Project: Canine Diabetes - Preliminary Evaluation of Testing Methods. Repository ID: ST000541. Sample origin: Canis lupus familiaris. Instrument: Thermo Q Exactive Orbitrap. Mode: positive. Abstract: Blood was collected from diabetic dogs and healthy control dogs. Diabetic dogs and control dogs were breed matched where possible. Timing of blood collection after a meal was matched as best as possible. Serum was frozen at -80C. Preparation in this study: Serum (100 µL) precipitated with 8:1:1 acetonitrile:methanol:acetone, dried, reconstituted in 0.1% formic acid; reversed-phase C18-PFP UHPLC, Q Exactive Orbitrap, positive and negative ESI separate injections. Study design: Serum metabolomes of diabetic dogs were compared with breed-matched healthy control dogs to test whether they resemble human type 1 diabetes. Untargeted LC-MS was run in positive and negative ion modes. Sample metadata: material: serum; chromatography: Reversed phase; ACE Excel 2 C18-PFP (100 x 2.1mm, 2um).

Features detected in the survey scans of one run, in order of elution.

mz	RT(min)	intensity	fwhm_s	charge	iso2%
195.174	11.08	2.6e5	2	1	-
89.008	11.08	1.8e5	2	-	-
199.169	11.09	2.8e5	2	1	-
82.022	11.10	4.8e5	2	-	-
616.462	11.10	1.9e5	5	1	-
91.504	11.10	3.6e5	6	-	-
102.007	11.11	2.5e5	4	-	-
89.008	11.11	2.0e5	1	-	-
82.022	11.12	5.3e5	3	-	-
82.537	11.12	2.6e5	4	-	-
95.044	11.12	2.6e5	2	-	-
89.507	11.13	9.9e5	3	-	-
123.049	11.13	9.8e5	220	-	-
90.507	11.13	9.7e5	2	-	-
70.012	11.13	5.5e5	2	-	-
83.517	11.13	1.8e5	2	-	-
253.081	11.14	8.9e5	2	1	-
209.092	11.14	3.9e5	2	1	-
91.504	11.14	3.6e5	2	-	-
373.273	11.14	2.1e5	2	1	-
89.507	11.15	9.3e5	1	-	-
95.044	11.15	2.8e5	3	-	-
82.022	11.15	4.8e5	2	-	-
181.040	11.15	3.0e5	3	2	-
70.012	11.16	5.6e5	1	-	-
83.517	11.16	2.0e5	1	-	-
79.018	11.16	1.8e5	4	-	-
188.070	11.16	3.6e5	2	1	-
157.122	11.17	2.1e5	8	1	-
196.096	11.17	4.7e5	2	1	-
456.352	11.17	2.1e5	9	1	-
89.507	11.17	9.7e5	2	-	-
134.045	11.17	6.0e5	2	1	-
89.008	11.17	2.3e5	2	-	-
70.012	11.19	5.7e5	8	-	-
74.060	11.21	8.5e5	278	-	-
159.091	11.21	5.9e5	2	1	-
89.507	11.22	8.7e5	1	-	-
412.326	11.23	2.2e5	6	1	-
102.007	11.23	2.8e5	5	-	-
89.008	11.23	2.3e5	3	-	-
166.097	11.24	1.8e5	97	-	-
89.507	11.24	8.9e5	2	-	-
82.022	11.24	4.7e5	4	-	-
91.504	11.25	3.9e5	6	-	-
83.517	11.25	1.7e5	4	-	-
215.164	11.26	3.6e5	3	1	-
197.153	11.26	1.7e5	4	-	-
266.151	11.26	2.1e5	15	-	-
89.008	11.27	2.2e5	4	-	-
82.022	11.27	4.4e5	1	-	-
92.522	11.27	2.6e5	3	-	-
90.507	11.28	1.0e6	10	-	-
268.188	11.28	4.2e5	16	-	-
102.061	11.29	2.6e5	11	-	-
89.507	11.30	8.9e5	3	-	-
134.045	11.30	4.8e5	2	1	-
91.504	11.30	4.2e5	7	-	-
95.044	11.30	2.8e5	14	-	-
211.169	11.31	2.4e5	17	-	-
89.507	11.31	9.1e5	2	-	-
70.012	11.31	5.2e5	1	-	-
82.022	11.31	4.7e5	3	-	-
82.022	11.32	4.8e5	1	-	-
102.006	11.33	2.6e5	3	-	-
90.507	11.33	1.1e6	2	-	-
174.601	11.33	4.1e5	13	-	-
251.181	11.35	1.1e6	15	1	-
257.107	11.35	4.1e5	3	1	-
129.057	11.35	3.7e5	3	-	-
89.507	11.36	9.2e5	2	-	-
70.012	11.36	5.3e5	3	-	-
225.196	11.36	3.5e5	2	1	-
83.517	11.37	1.7e5	1	-	-
89.507	11.37	8.9e5	1	-	-
82.022	11.37	4.9e5	6	-	-
91.504	11.37	4.2e5	4	-	-
90.507	11.38	1.1e6	5	-	-
89.008	11.38	2.2e5	1	-	-
331.247	11.38	2.2e5	3	1	-
70.012	11.39	5.2e5	3	-	-
273.253	11.41	3.1e5	12	1	-
181.122	11.41	1.8e5	3	1	-
164.060	11.42	8.8e5	2	2	-
229.049	11.42	5.6e5	2	2	-
151.533	11.42	3.1e5	2	-	-
172.046	11.42	2.8e5	2	-	-
310.102	11.42	2.7e5	2	1	-
386.138	11.42	2.1e5	3	1	-
330.075	11.42	1.9e5	2	1	-
156.071	11.42	1.7e5	2	2	-
144.563	11.42	1.7e5	3	-	-
345.111	11.42	1.7e5	2	-	-
186.055	11.42	5.7e5	3	2	-
154.033	11.42	5.5e5	3	2	-
173.046	11.42	4.4e5	2	2	-
257.080	11.42	2.5e5	2	2	-
144.048	11.42	2.2e5	2	-	-
131.049	11.42	2.0e5	2	-	-
193.573	11.42	1.8e5	3	2	-
89.507	11.42	7.2e5	2	-	-
249.562	11.42	3.4e5	2	2	-
152.533	11.42	3.1e5	2	-	-
149.059	11.42	2.7e5	2	-	-
207.054	11.42	2.6e5	2	2	-
167.083	11.42	2.6e5	2	-	-
103.054	11.42	2.6e5	2	-	-
145.530	11.42	2.4e5	2	-	-
376.201	11.42	2.4e5	3	1	-
174.044	11.42	2.2e5	2	-	-
167.537	11.42	2.1e5	2	2	-
248.554	11.44	2.9e5	2	-	-
301.074	11.44	3.4e5	2	1	-
171.138	11.44	2.2e5	4	-	-
328.060	11.45	5.2e5	2	-	-
91.504	11.45	3.7e5	2	-	-
163.554	11.45	2.3e5	2	-	-
151.544	11.45	2.0e5	2	-	-
130.065	11.45	1.3e6	2	-	-
231.076	11.45	1.0e6	2	1	-
132.080	11.45	2.9e5	2	-	-
147.068	11.45	2.5e5	2	-	-
187.086	11.45	2.2e5	2	-	-
336.191	11.45	1.8e5	2	1	-
602.447	11.45	2.0e5	8	-	-
402.095	11.45	1.8e5	2	-	-
191.551	11.45	1.7e5	2	2	-
172.038	11.46	7.0e5	2	2	-
268.060	11.46	4.1e5	2	2	-
173.539	11.46	3.9e5	2	-	-
146.060	11.46	3.7e5	3	-	-
350.207	11.46	3.2e5	2	1	-
173.036	11.46	2.4e5	2	-	-
384.122	11.46	2.4e5	2	1	-
142.539	11.46	2.4e5	2	-	-
151.525	11.46	2.3e5	2	-	-
246.065	11.46	2.3e5	2	-	-
304.141	11.46	2.0e5	2	-	-
170.540	11.46	1.9e5	2	-	-
192.552	11.46	1.8e5	2	-	-
171.038	11.46	5.1e5	2	-	-
183.565	11.46	2.6e5	2	2	-
449.326	11.46	2.4e5	10	2	-
89.008	11.47	2.1e5	2	-	-
424.326	11.47	3.0e5	5	-	-
172.169	11.48	3.0e5	2	1	-
471.339	11.48	1.9e5	9	-	-
82.022	11.49	4.4e5	2	-	-
89.507	11.49	9.1e5	4	-	-
558.421	11.50	2.4e5	9	-	-
319.226	11.50	2.3e5	2	1	-
83.517	11.50	1.8e5	2	-	-
70.012	11.50	4.9e5	5	-	-
82.022	11.51	4.2e5	1	-	-
343.295	11.51	1.9e5	2	1	-
251.127	11.51	2.1e5	2	1	-
261.149	11.52	2.0e5	2	-	-
200.083	11.52	1.1e6	2	2	-
89.507	11.52	8.9e5	1	-	-
151.075	11.52	3.1e5	4	1	-
278.151	11.53	1.7e5	3	-	-
82.022	11.53	4.5e5	1	-	-
427.313	11.53	2.7e5	8	2	-
89.008	11.53	2.5e5	4	-	-
102.006	11.54	2.5e5	22	-	-
169.158	11.55	3.1e5	4	-	-
89.008	11.55	2.4e5	2	-	-
92.522	11.56	2.6e5	41	-	-
89.507	11.57	9.5e5	5	-	-
73.065	11.57	3.0e5	1	-	-
514.394	11.57	2.9e5	8	-	-
82.022	11.58	4.3e5	3	-	-
405.300	11.58	2.6e5	9	2	-
289.237	11.60	1.2e6	2	1	2
82.022	11.60	3.7e5	1	-	-
273.123	11.60	3.1e5	2	1	-
145.122	11.60	1.1e6	3	1	-
73.065	11.60	8.6e5	2	1	-
311.218	11.60	2.7e5	3	1	-
184.609	11.60	2.2e5	2	-	-
102.061	11.61	2.5e5	35	-	-
260.128	11.62	2.5e5	1	2	-
544.386	11.62	1.9e5	11	2	-
440.276	11.63	9.9e5	2	1	3
104.107	11.63	4.1e5	6	-	-
95.044	11.63	2.5e5	62	-	-
295.226	11.63	8.9e5	3	1	-
169.122	11.63	1.7e5	5	-	-
348.273	11.64	1.8e5	4	1	-
89.008	11.65	2.9e5	2	-	-
89.507	11.65	8.8e5	1	-	-
70.012	11.65	4.9e5	3	-	-
316.247	11.65	1.7e5	2	1	-
353.229	11.66	1.3e6	4	1	3
205.614	11.66	1.1e6	4	2	-
313.236	11.66	7.6e5	3	1	-
226.127	11.66	2.8e5	4	2	-
225.148	11.66	1.9e5	2	1	-
113.059	11.66	1.9e5	3	-	-
470.368	11.67	3.3e5	8	1	-
